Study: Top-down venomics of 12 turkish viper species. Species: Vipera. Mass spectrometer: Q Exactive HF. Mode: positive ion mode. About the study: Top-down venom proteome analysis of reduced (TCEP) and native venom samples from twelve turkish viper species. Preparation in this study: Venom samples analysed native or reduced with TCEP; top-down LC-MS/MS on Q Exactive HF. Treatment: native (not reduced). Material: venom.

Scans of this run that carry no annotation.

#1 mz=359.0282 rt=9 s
91.0580/999|219.0410/482|93.0547/479|219.0426/448|288.0063/295|
287.0067/290|92.0575/267|303.3295/235|73.0475/205|286.0095/148|
92.0613/120|289.0034/113|288.0101/95|287.0086/57|291.8463/57|
242.0383/57|278.3006/53|137.8600/53|204.8407/53|138.9364/52|
142.8717/52|185.9042/52

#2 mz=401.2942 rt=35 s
74.0971/999|183.1625/135|219.0869/101|75.1004/35|219.0886/35|
303.3290/26|219.0564/23|147.1857/22|219.0855/20

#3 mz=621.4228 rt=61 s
183.1624/999|74.0971/730|218.9536/625|218.9573/405|218.9557/378|
303.3297/349|218.9586/326|185.1595/277|218.9599/258|218.9517/226|
147.1857/160|218.9614/157|218.9499/96|218.9629/88|435.3899/76|
473.0129/70|408.3696/69|260.2399/67|104.8890/67|55.0765/67|
556.2108/67|408.8712/66

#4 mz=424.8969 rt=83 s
90.9772/999|220.9347/682|288.9220/133|219.0734/59|132.9874/53|
80.9485/43|158.9642/31|82.9454/25|84.0814/22

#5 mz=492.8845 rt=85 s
314.0847/999|90.9772/716|220.9347/696|288.9220/542|132.9874/285|
450.1583/212|80.9485/170|226.0688/89|203.0526/79|476.1380/77|
459.1114/68|296.0742/55|158.9642/53|356.0815/51|210.1114/50|
303.3287/49|169.9859/48|303.3315/48|272.0742/47|82.9455/46|
211.0580/43|228.0842/43

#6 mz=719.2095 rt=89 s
336.0667/999|132.9874/169|540.1304/132|226.0688/81|337.0701/72|
406.1322/58|719.2098/27|389.1410/22

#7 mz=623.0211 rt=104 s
274.9883/999|430.9944/810|412.9837/622|292.9989/384|273.9920/234|
429.9980/205|411.9875/140|256.9778/130|230.9814/119|248.9920/97|
292.0025/94|431.9978/68|454.0104/51|344.9939/50|413.9872/46|
275.9917/43|230.9986/41|249.0092/36|394.9732/36|212.9709/35|
298.0044/34|205.0022/32

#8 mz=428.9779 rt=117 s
225.0238/999|182.9769/965|223.0082/895|241.0187/701|266.9980/628|
251.0031/627|156.9977/599|320.9722/562|338.9828/536|364.9620/450|
294.9929/403|248.9875/397|269.0136/352|197.0290/320|276.9824/247|
116.9665/217|207.0133/205|366.9777/169|313.0034/142|292.9772/131|
210.9718/130|232.9926/118

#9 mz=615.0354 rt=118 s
248.9919/999|205.0022/764|223.0127/415|161.0123/339|186.9916/318|
404.9979/282|267.0025/275|143.0018/266|215.0163/206|317.0181/154|
311.9346/131|423.0084/129|318.9974/112|219.0934/112|312.9426/103|
84.9603/100|299.0076/85|211.0279/80|255.0177/80|361.0078/77|
124.9912/77|219.0955/75

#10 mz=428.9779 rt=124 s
182.9770/999|225.0239/722|156.9977/713|224.0115/712|223.0083/711|
225.0051/671|184.9738/666|226.0272/637|183.9769/634|227.0207/621|
321.9755/605|224.0082/576|226.0238/561|268.0013/552|242.0187/539|
241.0188/526|243.0157/508|365.9654/502|242.0221/499|339.9861/495|
251.0031/467|322.9691/447

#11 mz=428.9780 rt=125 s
182.9769/999|223.0082/950|225.0238/945|241.0187/732|156.9976/651|
266.9979/647|251.0031/605|320.9721/542|338.9827/534|248.9874/445|
364.9620/417|294.9929/385|269.0136/313|197.0289/303|116.9665/283|
276.9824/256|207.0133/203|366.9777/168|210.9718/137|232.9926/133|
200.9875/129|292.9772/126

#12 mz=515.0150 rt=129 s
269.0136/999|340.9985/758|254.9980/407|243.0345/282|297.0086/276|
203.0031/216|251.0031/168|184.9926/135|268.0174/89|359.0089/75|
322.9879/75|315.0191/71|132.9874/69|342.0017/67|182.9769/66|
195.0134/66|341.0457/65|270.0137/59|340.0023/58|335.0243/57|
313.0033/56|303.3303/55

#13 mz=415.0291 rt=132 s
169.0109/999|241.0128/448|311.0182/242|154.9953/186|197.0059/116|
240.0164/92|215.0164/85|355.0080/76|293.0077/63|125.0212/50|
223.0023/49|310.0219/41|170.0143/39|195.0074/38|325.0339/37|
397.0187/36|242.0161/26|151.0004/22|379.0081/21|91.0580/21

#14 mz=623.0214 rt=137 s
274.9883/999|430.9943/857|412.9836/728|292.9988/464|273.9919/216|
218.0587/172|429.9980/167|256.9778/147|218.0565/138|218.0892/130|
411.9875/115|230.9814/106|292.0024/106|218.0879/104|248.9920/87|
303.3301/87|431.9978/86|218.0905/72|413.9870/71|344.9938/61|
298.0043/50|454.0102/50

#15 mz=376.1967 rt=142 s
276.1079/999|376.1967/601|236.0766/272|129.0185/201|277.1113/92|
219.1061/67|173.0254/63|123.1171/45|219.1047/32|85.0654/29|
102.0918/28|303.3300/27|157.0133/27|243.0308/24|186.1125/22|
219.1084/22|201.0394/21

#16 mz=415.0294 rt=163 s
169.0109/999|241.0128/478|311.0182/206|154.9953/164|197.0059/131|
215.0164/90|240.0164/80|70.0658/64|355.0081/59|293.0076/58|
125.0212/48|91.0580/38|223.0024/36|310.0218/36|344.9765/33|
195.0073/29|325.0338/28|215.0210/28|170.0143/27|303.3309/24|
88.0399/23|397.0188/23

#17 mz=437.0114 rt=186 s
262.9947/999|244.9841/579|236.9983/257|437.0112/248|219.0943/238|
156.9874/224|261.9984/210|243.9878/135|132.9874/134|88.9787/130|
172.9995/118|208.9733/108|200.9772/103|219.0929/103|147.0030/102|
219.0963/101|103.0135/82|303.3311/70|218.9878/64|106.9890/64|
263.9979/62|280.9579/61

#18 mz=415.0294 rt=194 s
169.0109/999|241.0128/435|311.0182/218|154.9952/169|219.0892/108|
240.0165/101|355.0081/101|197.0059/99|219.0872/99|215.0164/87|
293.0076/69|344.9768/64|303.3307/62|397.0188/60|91.0579/59|
219.1188/53|195.0073/52|310.0221/51|170.0142/49|219.1200/48|
215.0209/46|242.0161/41

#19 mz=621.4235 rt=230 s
74.0971/999|183.1625/689|219.0958/573|219.0939/553|303.3300/349|
219.1249/276|219.1237/267|219.0923/262|185.1596/175|219.1261/165|
184.1658/123|219.0908/122|219.1275/122|219.0985/121|219.0999/118|
219.1289/101|219.1197/84|216.9249/74|228.9067/74|274.9883/70|
597.2382/69|54.0840/69

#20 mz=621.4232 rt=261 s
183.1625/999|74.0971/776|303.3290/488|185.1595/447|303.3317/201|
606.5723/147|422.0379/133|434.8400/127|262.7900/125|437.1567/119|
463.3889/116|555.0771/114|249.7293/114|313.0774/112|198.2354/108|
272.1545/107|151.1880/107|171.8345/106|179.0978/106|413.0023/106|
169.8159/106|402.8092/106

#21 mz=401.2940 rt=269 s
74.0971/999|219.0921/132|183.1624/125|219.0905/36|303.3288/25|
147.1857/22|75.1004/21|219.1223/20

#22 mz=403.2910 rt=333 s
74.0971/999|216.8988/222|216.9167/121|216.9180/105|303.3294/75|
183.1625/75|216.9009/71|216.9154/68|75.1005/53|216.9025/39|
216.9193/38|216.9138/36|185.1595/34

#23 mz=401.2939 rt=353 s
74.0971/999|217.0755/203|217.0837/111|183.1624/95|217.0849/92|
303.3307/66|217.0824/64|217.0791/58|217.0776/49|217.0807/38|
70.0658/37|175.1191/31|217.0735/29|75.1004/29|217.0862/27|
86.0970/23

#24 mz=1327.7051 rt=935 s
494.2611/999|381.1769/968|466.2662/491|213.1235/474|335.1714/440|
1115.5889/391|622.3350/321|227.1028/269|706.3772/265|1327.7057/256|
340.1868/227|1116.5923/201|353.1820/183|363.1664/182|594.3401/174|
169.1337/155|426.2137/151|495.2646/147|523.2666/144|337.1871/141|
155.0816/138|436.2556/137

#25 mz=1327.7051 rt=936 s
381.1769/999|494.2611/983|213.1235/519|466.2662/494|335.1714/469|
1115.5891/343|622.3351/312|227.1028/279|340.1868/257|1116.5925/226|
706.3773/213|495.2645/209|353.1820/188|363.1663/181|1327.7058/172|
594.3401/168|382.1803/167|169.1337/166|337.1870/155|155.0816/147|
426.2137/146|523.2667/138

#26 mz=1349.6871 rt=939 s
1349.6879/999|996.4921/258|1024.4869/246|997.4955/123|1025.4905/122|
1109.5763/116|1252.6348/116|1253.6382/84|728.3594/77|1110.5792/65|
770.3965/40|924.4808/40|149.9640/39|1137.5714/35|150.0755/29|
1026.4939/28|1254.6411/27|729.3628/26|998.4988/25|1155.5817/25|
1138.5745/22|798.3915/20

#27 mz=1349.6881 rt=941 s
1349.6873/999|1024.4863/204|996.4915/194|1252.6342/111|1109.5758/91|
1025.4900/83|997.4951/67|1253.6376/65|728.3591/57|1110.5790/39|
149.9639/39|1137.5708/33|924.4803/31|770.3961/31|1305.6974/22|
150.0754/22|1155.5813/17|729.3626/17|219.0649/17|1138.5741/17|
1110.5596/16|631.3064/16

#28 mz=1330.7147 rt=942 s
381.1770/999|494.2611/772|495.2645/696|213.1235/611|382.1804/606|
1117.5953/523|335.1714/504|227.1028/364|467.2696/362|466.2663/356|
336.1748/263|623.3383/242|340.1869/226|155.0816/223|169.1337/206|
1116.5925/203|353.1820/193|622.3350/188|707.3807/187|214.1268/174|
1089.6005/172|363.1664/159

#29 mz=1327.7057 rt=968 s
494.2610/999|381.1768/929|466.2662/455|335.1714/450|1115.5886/445|
213.1234/441|622.3348/316|227.1027/244|706.3770/228|1116.5919/220|
1327.7054/220|340.1868/219|594.3399/166|353.1819/161|169.1337/150|
155.0816/139|495.2645/132|426.2136/131|363.1663/130|1087.5939/129|
284.1242/126|337.1870/126

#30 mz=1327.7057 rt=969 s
381.1768/999|494.2609/969|466.2661/515|213.1234/486|335.1713/465|
1115.5885/362|227.1027/305|622.3347/296|1116.5918/270|340.1866/245|
706.3769/237|495.2643/211|1327.7048/192|363.1661/188|594.3398/177|
155.0815/156|353.1819/155|169.1336/150|382.1801/149|426.2135/140|
436.2554/137|337.1869/137

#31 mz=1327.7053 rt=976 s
381.1769/999|494.2611/791|495.2644/562|213.1234/548|466.2662/510|
335.1714/506|1116.5920/445|382.1802/361|227.1027/321|467.2694/266|
340.1867/238|622.3349/220|623.3382/208|353.1820/191|169.1337/189|
284.1241/165|707.3807/165|155.0816/153|706.3770/152|1088.5973/141|
363.1663/139|337.1869/129

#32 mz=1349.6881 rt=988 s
1349.6875/999|217.8186/278|1024.4867/238|996.4921/177|217.8348/152|
217.8361/128|1252.6342/108|217.8335/88|1253.6373/86|1109.5765/85|
997.4955/84|303.3292/81|728.3591/73|1025.4900/69|217.8205/50|
217.8375/47|924.4804/46|217.8222/39|217.8165/38|149.9641/30|
217.8391/27|895.4437/27

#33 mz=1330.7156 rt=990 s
381.1768/999|494.2610/883|382.1802/704|495.2643/685|219.0451/683|
213.1235/639|335.1713/520|1117.5958/497|466.2663/439|467.2695/407|
227.1026/385|155.0816/357|340.1868/281|496.2678/266|353.1820/250|
623.3385/246|1089.5999/237|336.1748/234|337.1869/208|363.1663/196|
341.1900/194|707.3807/194

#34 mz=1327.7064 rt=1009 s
381.1771/999|494.2613/751|495.2645/518|1116.5925/495|213.1235/423|
466.2663/411|335.1715/389|382.1804/387|227.1028/311|340.1869/272|
623.3384/218|353.1821/207|155.0816/201|467.2696/200|622.3353/185|
169.1337/181|336.1749/177|436.2557/171|284.1242/168|707.3809/167|
1117.5961/164|706.3775/151

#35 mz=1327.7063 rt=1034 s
494.2612/999|381.1770/864|466.2663/491|335.1715/463|213.1236/442|
1115.5891/392|622.3351/337|227.1028/253|706.3773/242|340.1869/220|
1327.7053/197|1116.5923/193|594.3401/180|155.0816/160|426.2136/156|
1087.5941/156|353.1821/155|436.2557/148|363.1664/139|337.1871/135|
495.2645/131|523.2668/128

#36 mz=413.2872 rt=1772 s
413.2875/999|303.3293/120|74.0971/32|80.9484/31|303.3321/26|
344.9767/14|82.9455/8|64.9781/7|90.9772/7|367.2273/6|
328.0436/5|67.0549/5|328.2017/5|75.9160/5|391.2689/5|
290.3372/5

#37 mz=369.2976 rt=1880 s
116.0529/999|369.2975/918|134.0633/249|93.0371/102|219.0700/65|
117.0525/41|219.0684/37|91.0579/33|75.0267/33|306.2791/30|
117.0562/25|303.3300/24|118.0497/21

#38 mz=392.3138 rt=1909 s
392.3135/999|250.1779/330|264.1935/186|251.1812/33|89.0603/20|
265.1969/20|219.0880/18|219.0899/13|196.9799/12|347.3034/10|
281.1724/10|74.0971/9|303.3300/9|98.0776/8|219.0867/8|
133.0861/8|80.9484/7

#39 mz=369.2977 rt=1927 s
369.2976/999|116.0529/937|134.0634/220|93.0372/90|91.0579/71|
218.2673/53|285.0097/48|75.0267/39|117.0525/36|117.0563/31|
218.2735/29|218.2722/24|95.0860/23|161.1326/21|81.0705/21|
218.2651/19

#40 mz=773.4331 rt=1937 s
693.4760/999|694.4796/314|219.0687/232|303.3308/53|219.0674/38|
74.0970/37|90.9772/33|77.0523/27|226.9516/22|89.0603/21

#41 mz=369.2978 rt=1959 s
116.0529/999|369.2975/687|134.0633/214|93.0372/94|219.0747/67|
75.0267/41|117.0525/38|117.0563/35|91.0579/25

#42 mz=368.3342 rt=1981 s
116.0529/999|134.0633/228|368.3344/132|327.0781/120|93.0372/81|
219.0831/48|219.0815/39|117.0525/37|117.0563/35|75.0267/25|
306.2793/22

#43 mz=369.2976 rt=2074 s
369.2976/999|116.0529/966|134.0633/245|93.0371/71|75.0267/41|
219.0065/40|117.0563/39|219.0043/39|91.0579/36|219.0110/31|
117.0525/28|219.0098/25|285.0097/25|167.0556/23|219.0123/23|
303.3294/22|118.0497/21

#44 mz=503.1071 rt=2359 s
299.0618/999|167.0555/949|91.0579/494|344.9764/358|219.1017/246|
149.0450/168|219.0996/168|219.1315/151|359.0283/141|300.0614/132|
239.0950/123|219.1302/121|73.0474/116|281.0511/114|415.0366/103|
303.3307/99|219.1328/80|219.0979/73|168.0551/67|300.0651/65|
283.0303/54|221.0846/51

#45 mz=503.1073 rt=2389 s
299.0618/999|167.0555/828|91.0579/564|219.1031/288|344.9765/280|
239.0950/193|219.1333/172|149.0450/164|219.1345/128|73.0474/122|
219.1052/120|300.0615/117|219.1012/116|281.0511/114|359.0284/111|
303.3291/106|219.1320/93|415.0366/80|219.1066/75|300.0651/64|
219.1359/62|219.1375/48
